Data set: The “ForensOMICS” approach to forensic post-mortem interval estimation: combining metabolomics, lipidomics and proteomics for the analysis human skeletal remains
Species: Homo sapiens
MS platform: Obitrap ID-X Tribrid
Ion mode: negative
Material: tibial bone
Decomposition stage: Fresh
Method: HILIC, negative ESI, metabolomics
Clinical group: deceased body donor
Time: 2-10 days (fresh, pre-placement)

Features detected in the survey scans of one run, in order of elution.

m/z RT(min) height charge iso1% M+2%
643.531 3.38 2.9e4 - - -
729.623 3.39 1.4e5 1 48 -
691.534 3.39 1.4e5 1 43 12
439.282 3.39 1.3e5 1 24 29
381.193 3.39 1.2e5 1 15 -
511.174 3.39 1.1e5 1 45 -
468.313 3.39 9.5e4 1 38 -
710.486 3.39 8.3e4 - - -
726.480 3.39 7.9e4 - - -
570.338 3.39 6.7e4 - - -
439.352 3.39 6.6e4 1 30 -
397.087 3.39 6.5e4 - - -
699.461 3.39 6.4e4 - - -
527.288 3.39 6.0e4 1 34 -
688.390 3.39 5.6e4 1 59 34
451.175 3.39 5.3e4 1 32 -
773.485 3.39 5.2e4 1 38 -
740.602 3.39 5.1e4 1 57 -
683.466 3.39 4.8e4 - - -
559.302 3.39 4.8e4 1 47 -
987.615 3.39 4.8e4 - - -
461.362 3.39 4.7e4 - - -
482.382 3.39 4.6e4 - - -
676.390 3.39 4.5e4 - - -
402.162 3.39 4.3e4 - - -
757.592 3.39 4.1e4 - - -
782.508 3.39 4.0e4 - - -
572.341 3.39 4.0e4 - - -
686.428 3.39 3.7e4 - - -
582.400 3.39 3.5e4 - - -
691.186 3.39 3.5e4 - - -
377.299 3.39 3.4e4 - - -
589.515 3.39 3.3e4 - - -
881.593 3.39 3.3e4 - - -
896.660 3.39 3.3e4 - - -
660.522 3.39 3.2e4 - - -
681.453 3.39 3.0e4 - - -
547.359 3.39 3.0e4 - - -
634.343 3.39 3.0e4 - - -
648.368 3.40 9.1e4 1 50 -
